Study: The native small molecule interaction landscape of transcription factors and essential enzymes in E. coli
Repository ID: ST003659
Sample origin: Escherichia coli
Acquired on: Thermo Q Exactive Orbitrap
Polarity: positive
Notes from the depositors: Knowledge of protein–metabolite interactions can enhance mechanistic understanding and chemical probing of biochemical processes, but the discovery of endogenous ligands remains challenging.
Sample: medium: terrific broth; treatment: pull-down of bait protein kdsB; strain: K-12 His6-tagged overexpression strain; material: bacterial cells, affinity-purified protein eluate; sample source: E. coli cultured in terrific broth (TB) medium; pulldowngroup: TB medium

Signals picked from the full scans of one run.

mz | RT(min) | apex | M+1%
235.140 | 1.01 | 2.9e5 | -
628.804 | 1.01 | 2.9e5 | -
235.332 | 1.01 | 2.8e5 | -
416.876 | 1.01 | 2.8e5 | -
285.092 | 1.01 | 2.8e5 | -
403.176 | 1.01 | 2.8e5 | -
129.052 | 1.01 | 2.6e5 | -
363.161 | 1.01 | 2.3e5 | -
440.829 | 1.01 | 2.0e5 | -
515.149 | 1.01 | 1.4e5 | -
105.138 | 1.01 | 1.0e5 | -
286.060 | 1.03 | 5.6e6 | -
392.024 | 1.03 | 2.0e6 | -
352.032 | 1.03 | 1.8e6 | 9
370.043 | 1.03 | 1.4e6 | -
173.078 | 1.03 | 1.3e6 | -
541.978 | 1.03 | 1.0e6 | -
476.007 | 1.03 | 8.6e5 | -
171.062 | 1.03 | 8.4e5 | -
326.053 | 1.03 | 7.4e5 | -
482.822 | 1.03 | 7.4e5 | -
498.015 | 1.03 | 7.3e5 | -
460.840 | 1.03 | 7.3e5 | -
414.032 | 1.03 | 7.0e5 | -
581.997 | 1.03 | 5.4e5 | -
405.880 | 1.03 | 5.3e5 | -
522.841 | 1.03 | 4.9e5 | -
438.858 | 1.03 | 4.4e5 | -
215.089 | 1.03 | 3.7e5 | -
544.822 | 1.03 | 3.6e5 | -
193.044 | 1.03 | 3.4e5 | -
195.060 | 1.03 | 3.4e5 | -
566.804 | 1.03 | 3.3e5 | -
833.943 | 1.03 | 3.2e5 | -
449.198 | 1.03 | 3.1e5 | -
588.786 | 1.03 | 3.0e5 | -
606.822 | 1.03 | 3.0e5 | -
544.796 | 1.03 | 2.9e5 | -
650.786 | 1.03 | 2.8e5 | -
420.019 | 1.03 | 2.7e5 | -
668.822 | 1.03 | 2.7e5 | -
351.060 | 1.03 | 2.4e5 | -
774.786 | 1.03 | 2.1e5 | -
323.107 | 1.03 | 1.8e5 | -
229.104 | 1.03 | 1.3e5 | -
436.014 | 1.05 | 2.0e6 | 12
497.989 | 1.05 | 1.9e6 | -
432.017 | 1.05 | 1.5e6 | 13
563.960 | 1.05 | 1.4e6 | 16
457.996 | 1.05 | 8.0e5 | -
261.130 | 1.05 | 7.3e5 | -
316.920 | 1.05 | 6.9e5 | -
669.924 | 1.05 | 6.4e5 | -
519.997 | 1.05 | 6.2e5 | -
259.115 | 1.05 | 5.4e5 | -
749.960 | 1.05 | 4.9e5 | -
335.167 | 1.05 | 4.2e5 | -
687.961 | 1.05 | 4.0e5 | -
193.952 | 1.05 | 4.0e5 | -
690.804 | 1.05 | 3.6e5 | -
643.997 | 1.05 | 3.6e5 | -
709.943 | 1.05 | 3.5e5 | -
266.943 | 1.05 | 3.4e5 | -
347.167 | 1.05 | 3.4e5 | -
771.943 | 1.05 | 3.2e5 | -
354.048 | 1.05 | 3.1e5 | -
522.814 | 1.05 | 2.6e5 | -
815.906 | 1.05 | 2.5e5 | -
731.924 | 1.05 | 2.5e5 | -
377.177 | 1.05 | 2.4e5 | -
157.083 | 1.05 | 2.4e5 | -
460.012 | 1.05 | 2.3e5 | -
525.984 | 1.05 | 2.3e5 | -
457.024 | 1.05 | 2.2e5 | -
727.979 | 1.05 | 2.1e5 | -
694.750 | 1.05 | 2.1e5 | -
437.235 | 1.05 | 2.1e5 | -
481.261 | 1.05 | 2.0e5 | -
672.768 | 1.05 | 1.9e5 | -
709.915 | 1.05 | 1.6e5 | -
513.135 | 1.05 | 1.5e5 | -
159.062 | 1.05 | 1.4e5 | -
217.104 | 1.06 | 8.5e5 | -
303.141 | 1.06 | 5.2e5 | -
665.979 | 1.06 | 5.2e5 | -
603.979 | 1.06 | 4.5e5 | -
250.948 | 1.06 | 4.2e5 | -
349.182 | 1.06 | 3.9e5 | -
125.113 | 1.06 | 3.6e5 | -
233.944 | 1.06 | 2.8e5 | -
855.924 | 1.06 | 2.5e5 | -
493.166 | 1.06 | 2.4e5 | -
345.151 | 1.06 | 2.4e5 | -
448.886 | 1.06 | 2.2e5 | -
1001.906 | 1.06 | 2.1e5 | -
329.096 | 1.06 | 2.1e5 | -
250.891 | 1.06 | 2.0e5 | -
248.084 | 1.06 | 1.6e5 | -
400.902 | 1.06 | 1.2e5 | -
253.931 | 1.06 | 1.2e5 | -
236.933 | 1.08 | 1.2e6 | -
339.908 | 1.08 | 1.0e6 | -
332.915 | 1.08 | 7.7e5 | -
386.886 | 1.08 | 5.6e5 | -
372.907 | 1.08 | 3.8e5 | -
793.925 | 1.08 | 3.1e5 | -
753.906 | 1.08 | 3.0e5 | -
307.114 | 1.08 | 2.9e5 | -
393.028 | 1.08 | 2.9e5 | -
438.879 | 1.08 | 2.8e5 | -
939.906 | 1.08 | 2.7e5 | -
576.833 | 1.08 | 2.6e5 | -
551.837 | 1.08 | 2.3e5 | -
638.833 | 1.08 | 2.3e5 | -
722.814 | 1.08 | 2.0e5 | -
1169.871 | 1.08 | 1.8e5 | -
1107.870 | 1.08 | 1.7e5 | -
1392.629 | 1.08 | 1.7e5 | -
542.982 | 1.08 | 1.4e5 | -
678.850 | 1.08 | 1.4e5 | -
120.123 | 1.08 | 1.2e5 | -
413.265 | 1.08 | 1.0e5 | -
235.237 | 1.10 | 3.3e8 | 13
380.874 | 1.10 | 3.4e7 | 4
446.845 | 1.10 | 2.5e7 | 5
486.838 | 1.10 | 1.5e7 | 5
552.809 | 1.10 | 1.3e7 | 7
296.917 | 1.10 | 7.7e6 | 5
636.791 | 1.10 | 6.0e6 | 6
530.827 | 1.10 | 5.8e6 | 6
658.773 | 1.10 | 5.7e6 | 8
592.802 | 1.10 | 5.6e6 | 7
592.828 | 1.10 | 5.4e6 | 7
614.809 | 1.10 | 5.2e6 | 9
698.792 | 1.10 | 4.6e6 | 8
420.866 | 1.10 | 4.5e6 | 4
720.773 | 1.10 | 2.9e6 | 8
764.736 | 1.10 | 2.8e6 | 8
782.774 | 1.10 | 2.7e6 | 9
236.235 | 1.10 | 2.6e6 | -
954.683 | 1.10 | 2.3e6 | 15
804.757 | 1.10 | 2.1e6 | 8
408.868 | 1.10 | 2.1e6 | -
826.737 | 1.10 | 2.0e6 | 10
342.897 | 1.10 | 1.6e6 | -
742.755 | 1.10 | 1.6e6 | 15
928.756 | 1.10 | 1.4e6 | 18
1012.739 | 1.10 | 1.2e6 | 15
448.862 | 1.10 | 1.1e6 | -
514.832 | 1.10 | 1.1e6 | -
1180.702 | 1.10 | 1.1e6 | 20
603.953 | 1.10 | 1.0e6 | 16
950.738 | 1.10 | 9.9e5 | -
526.830 | 1.10 | 9.1e5 | -
866.724 | 1.10 | 8.9e5 | -
1016.656 | 1.10 | 8.9e5 | -
870.699 | 1.10 | 8.7e5 | -
398.884 | 1.10 | 7.8e5 | -
1264.684 | 1.10 | 7.7e5 | -
1304.704 | 1.10 | 7.4e5 | 30
1034.719 | 1.10 | 7.3e5 | -
1118.702 | 1.10 | 7.2e5 | -
1082.628 | 1.10 | 6.9e5 | -
442.900 | 1.10 | 6.8e5 | -
1056.701 | 1.10 | 6.6e5 | -
1348.666 | 1.10 | 6.6e5 | -
1122.619 | 1.10 | 6.4e5 | -
1100.665 | 1.10 | 6.4e5 | -
1432.648 | 1.10 | 6.3e5 | -
554.825 | 1.10 | 6.3e5 | -
445.873 | 1.10 | 6.2e5 | -
620.796 | 1.10 | 4.9e5 | -
1224.664 | 1.10 | 4.7e5 | -
299.916 | 1.10 | 4.7e5 | -
1144.628 | 1.10 | 4.5e5 | -
888.707 | 1.10 | 4.5e5 | -
511.844 | 1.10 | 4.4e5 | -
1078.683 | 1.10 | 4.3e5 | -
422.884 | 1.10 | 4.3e5 | -
1294.556 | 1.10 | 4.1e5 | -
972.718 | 1.10 | 3.9e5 | -
1400.520 | 1.10 | 3.8e5 | -
1060.646 | 1.10 | 3.7e5 | -
356.912 | 1.10 | 3.7e5 | -
1308.646 | 1.10 | 3.5e5 | -
1388.685 | 1.10 | 3.1e5 | -
889.746 | 1.10 | 3.1e5 | -
1162.664 | 1.10 | 2.9e5 | -
462.876 | 1.10 | 2.8e5 | -
528.848 | 1.10 | 2.6e5 | -
164.143 | 1.10 | 2.6e5 | -
682.797 | 1.10 | 2.5e5 | -
1334.556 | 1.10 | 2.4e5 | -
416.897 | 1.10 | 2.3e5 | -
382.889 | 1.10 | 2.3e5 | -
478.872 | 1.10 | 2.2e5 | -
616.851 | 1.10 | 1.9e5 | -
242.284 | 1.10 | 1.9e5 | -
144.138 | 1.10 | 1.8e5 | -
1352.609 | 1.10 | 1.8e5 | -
617.808 | 1.10 | 1.8e5 | -
868.798 | 1.10 | 1.7e5 | -
537.981 | 1.10 | 1.6e5 | -
1029.646 | 1.10 | 1.6e5 | -
178.158 | 1.10 | 1.5e5 | -
1440.516 | 1.10 | 1.5e5 | -
319.191 | 1.10 | 1.5e5 | -
138.089 | 1.10 | 1.1e5 | -
291.119 | 1.10 | 9.4e4 | -
128.953 | 1.12 | 2.3e8 | 1
274.909 | 1.12 | 9.5e7 | 3
234.917 | 1.12 | 9.3e7 | 3
340.881 | 1.12 | 5.1e7 | 4
168.946 | 1.12 | 3.7e7 | 1
318.899 | 1.12 | 1.8e7 | 5
402.881 | 1.12 | 1.4e7 | 6
424.863 | 1.12 | 1.3e7 | 5
486.864 | 1.12 | 9.0e6 | 6
208.938 | 1.12 | 8.9e6 | 1
314.902 | 1.12 | 7.4e6 | 2
570.846 | 1.12 | 7.1e6 | 9
508.846 | 1.12 | 6.1e6 | 8
464.882 | 1.12 | 5.9e6 | 7
654.828 | 1.12 | 5.2e6 | 9
632.846 | 1.12 | 5.2e6 | 8
548.864 | 1.12 | 5.1e6 | 8
252.928 | 1.12 | 5.1e6 | -
380.899 | 1.12 | 4.9e6 | 7
676.810 | 1.12 | 4.8e6 | 8
526.882 | 1.12 | 4.8e6 | 8
716.828 | 1.12 | 3.9e6 | 10
354.894 | 1.12 | 3.2e6 | -
738.810 | 1.12 | 3.0e6 | 9
800.810 | 1.12 | 2.9e6 | 13
358.892 | 1.12 | 2.8e6 | -
302.904 | 1.12 | 2.8e6 | -
884.792 | 1.12 | 2.6e6 | 15
906.774 | 1.12 | 2.5e6 | 14
822.792 | 1.12 | 2.4e6 | 11
1136.739 | 1.12 | 2.3e6 | 17
698.765 | 1.12 | 2.2e6 | 10
136.112 | 1.12 | 2.2e6 | 13
1052.756 | 1.12 | 2.1e6 | 18
694.846 | 1.12 | 2.0e6 | 15
150.127 | 1.12 | 1.9e6 | 14
968.774 | 1.12 | 1.8e6 | 19
610.864 | 1.12 | 1.8e6 | 11
212.935 | 1.12 | 1.7e6 | -
990.756 | 1.12 | 1.7e6 | 12
1158.721 | 1.12 | 1.7e6 | 17
1074.738 | 1.12 | 1.5e6 | 18
1220.721 | 1.12 | 1.4e6 | 20
932.701 | 1.12 | 1.4e6 | -
760.792 | 1.12 | 1.4e6 | 20
778.828 | 1.12 | 1.3e6 | 15
1242.703 | 1.12 | 1.1e6 | 22
976.663 | 1.12 | 1.1e6 | -
1096.721 | 1.12 | 1.0e6 | 19
910.722 | 1.12 | 9.6e5 | -
1030.775 | 1.12 | 9.5e5 | -
1326.685 | 1.12 | 8.9e5 | 22
844.774 | 1.12 | 8.9e5 | -
1114.757 | 1.12 | 6.9e5 | -
1286.666 | 1.12 | 6.4e5 | -
1140.684 | 1.12 | 6.3e5 | -
1228.587 | 1.12 | 5.5e5 | -
1188.593 | 1.12 | 4.9e5 | -
492.851 | 1.12 | 4.3e5 | -
994.700 | 1.12 | 4.1e5 | -
1202.685 | 1.12 | 4.0e5 | -
1250.592 | 1.12 | 3.9e5 | -
1246.647 | 1.12 | 3.8e5 | -
248.930 | 1.12 | 3.7e5 | -
848.719 | 1.12 | 3.7e5 | -
1038.664 | 1.12 | 3.4e5 | -
1454.628 | 1.12 | 3.3e5 | -
1494.648 | 1.12 | 3.2e5 | -
1206.630 | 1.12 | 3.2e5 | -
1184.647 | 1.12 | 3.2e5 | -
470.869 | 1.12 | 3.1e5 | -
1370.648 | 1.12 | 2.8e5 | -
532.869 | 1.12 | 2.6e5 | -
598.815 | 1.12 | 2.5e5 | -
844.722 | 1.12 | 2.3e5 | -
647.942 | 1.12 | 2.2e5 | -
181.131 | 1.12 | 2.2e5 | -
1312.590 | 1.12 | 1.9e5 | -
199.216 | 1.12 | 1.9e5 | -
498.992 | 1.12 | 1.7e5 | -
142.966 | 1.12 | 1.6e5 | -
700.832 | 1.12 | 1.6e5 | -
744.796 | 1.12 | 1.5e5 | -
1191.852 | 1.12 | 1.4e5 | -
568.841 | 1.12 | 1.4e5 | -
961.888 | 1.12 | 1.4e5 | -
726.760 | 1.12 | 1.1e5 | -
165.136 | 1.12 | 1.0e5 | -
704.777 | 1.12 | 9.4e4 | -
358.917 | 1.14 | 1.1e6 | -
1410.665 | 1.14 | 5.9e5 | -
946.792 | 1.14 | 5.2e5 | -
862.810 | 1.14 | 5.1e5 | -
1085.888 | 1.14 | 2.4e5 | -
554.851 | 1.14 | 2.3e5 | -
917.925 | 1.14 | 2.1e5 | -
660.815 | 1.14 | 2.0e5 | -
775.888 | 1.14 | 1.8e5 | -
877.906 | 1.14 | 1.2e5 | -
625.961 | 1.16 | 5.9e5 | -
183.185 | 1.16 | 4.2e5 | -
128.992 | 1.16 | 2.7e5 | -
290.883 | 1.16 | 2.0e5 | -
158.154 | 1.16 | 2.0e5 | -
392.050 | 1.16 | 1.2e5 | -
124.109 | 1.18 | 4.8e6 | -
186.109 | 1.18 | 3.8e6 | 8
116.143 | 1.18 | 1.1e6 | -
241.231 | 1.18 | 3.9e5 | -
220.246 | 1.18 | 1.4e5 | -
500.858 | 1.18 | 1.2e5 | -
670.927 | 1.18 | 1.0e5 | -
123.091 | 1.22 | 9.1e4 | -
190.953 | 1.26 | 1.8e5 | -
170.177 | 1.26 | 1.2e5 | -
371.046 | 1.28 | 9.4e4 | -
290.852 | 1.30 | 2.1e5 | -
265.131 | 1.30 | 1.4e5 | -
122.096 | 1.30 | 1.1e5 | -
128.992 | 1.36 | 1.5e5 | -
224.881 | 1.38 | 2.6e5 | -
162.906 | 1.44 | 9.9e4 | -
184.888 | 1.46 | 2.7e5 | -
469.147 | 1.48 | 1.2e5 | -
235.332 | 1.50 | 1.3e5 | -
1391.281 | 1.50 | 1.1e5 | -
257.219 | 1.52 | 7.5e5 | 14
363.183 | 1.52 | 1.4e5 | -
235.334 | 1.52 | 1.3e5 | -
203.243 | 1.52 | 1.1e5 | -
297.212 | 1.54 | 2.5e5 | -
403.176 | 1.54 | 1.5e5 | -
118.158 | 1.67 | 2.1e5 | -
265.364 | 1.69 | 1.5e5 | -
235.140 | 1.79 | 9.6e4 | -
118.088 | 1.86 | 1.8e5 | -
164.127 | 1.96 | 2.2e5 | -
118.088 | 1.96 | 1.7e5 | -
203.248 | 2.00 | 3.9e5 | -
265.131 | 2.05 | 1.5e5 | -
356.855 | 2.05 | 1.2e5 | -
144.927 | 2.07 | 9.9e5 | -
290.883 | 2.07 | 2.0e5 | -
184.919 | 2.07 | 1.9e5 | -
155.920 | 2.07 | 9.5e4 | -
250.891 | 2.11 | 2.9e5 | -
156.078 | 2.22 | 1.3e5 | -
116.962 | 2.26 | 9.5e4 | -
265.134 | 2.35 | 1.5e5 | -
362.194 | 2.45 | 1.4e5 | -
321.167 | 2.47 | 3.2e5 | 18
216.050 | 2.50 | 9.0e4 | -
126.127 | 2.52 | 1.1e5 | -
302.100 | 2.54 | 3.1e5 | -
265.365 | 2.54 | 1.4e5 | -
217.048 | 2.54 | 1.2e5 | -
265.136 | 2.54 | 1.2e5 | -
304.096 | 2.56 | 1.4e5 | -
177.055 | 2.60 | 2.4e5 | -
492.403 | 2.65 | 1.6e5 | -
118.087 | 2.65 | 1.4e5 | -
203.242 | 2.65 | 1.0e5 | -
323.163 | 2.71 | 1.4e5 | -
218.082 | 2.77 | 2.9e5 | -
118.089 | 2.86 | 1.8e5 | -
265.133 | 2.86 | 1.4e5 | -
235.142 | 2.86 | 9.4e4 | -
156.990 | 2.88 | 1.3e5 | -
293.172 | 2.90 | 9.4e4 | -
493.407 | 2.97 | 9.1e4 | -
265.248 | 3.03 | 1.6e8 | 15
709.150 | 3.03 | 1.3e5 | -
141.102 | 3.09 | 1.3e5 | -
258.216 | 3.09 | 1.2e5 | -
118.157 | 3.12 | 2.0e5 | -
265.359 | 3.20 | 1.2e5 | -
118.156 | 3.22 | 2.0e5 | -
164.127 | 3.29 | 2.3e5 | -
118.157 | 3.39 | 2.0e5 | -
265.363 | 3.39 | 1.6e5 | -
267.254 | 3.48 | 1.7e6 | -
183.185 | 3.50 | 1.7e5 | -
150.127 | 3.52 | 2.5e5 | -
118.088 | 3.52 | 1.9e5 | -
157.988 | 3.59 | 1.4e5 | -
265.130 | 3.61 | 1.3e5 | -
235.331 | 3.61 | 9.3e4 | -
118.157 | 3.76 | 2.1e5 | -
199.216 | 3.86 | 5.2e5 | 15
170.177 | 3.86 | 2.2e5 | -
118.157 | 3.86 | 2.2e5 | -
